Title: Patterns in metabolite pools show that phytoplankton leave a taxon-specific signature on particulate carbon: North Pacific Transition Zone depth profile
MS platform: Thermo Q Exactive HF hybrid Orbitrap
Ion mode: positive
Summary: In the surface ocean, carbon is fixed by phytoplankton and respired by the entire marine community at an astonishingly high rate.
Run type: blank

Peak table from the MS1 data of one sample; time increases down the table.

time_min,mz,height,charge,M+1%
8.71,142.098,1.4e5,-,-
8.71,138.103,1.1e5,-,-
8.71,156.102,9.1e4,-,-
8.71,139.058,8.3e4,-,-
8.71,141.102,8.0e4,-,-
8.71,300.192,6.8e4,-,-
8.71,96.081,6.7e4,-,-
8.71,132.077,6.1e4,-,-
8.71,169.109,6.0e4,-,-
8.71,164.118,5.9e4,-,-
8.71,150.066,5.4e4,-,-
8.71,163.087,5.2e4,-,-
8.71,146.092,5.1e4,-,-
8.71,159.077,5.1e4,-,-
8.71,100.051,5.1e4,-,-
8.71,202.108,4.8e4,-,-
8.71,285.030,4.8e4,-,-
8.71,159.113,4.5e4,-,-
8.71,171.084,3.9e4,-,-
8.73,113.000,8.9e4,-,-
8.73,202.084,8.1e4,-,-
8.73,244.119,5.8e4,-,-
8.73,405.200,4.4e4,-,-
8.73,208.108,4.2e4,-,-
8.74,125.130,1.2e5,-,-
8.74,123.021,8.2e4,-,-
8.74,166.050,7.5e4,-,-
8.74,129.077,7.0e4,-,-
8.74,222.134,6.8e4,-,-
8.74,163.013,4.9e4,-,-
8.74,147.978,4.1e4,-,-
8.74,183.113,3.7e4,-,-
8.76,425.025,8.8e4,-,-
8.76,173.129,4.2e4,-,-
8.76,429.981,3.6e4,-,-
8.77,169.061,1.8e5,-,-
8.77,122.060,3.7e4,-,-
8.79,207.105,1.3e5,-,-
8.79,140.038,1.1e5,-,-
8.79,147.113,8.4e4,-,-
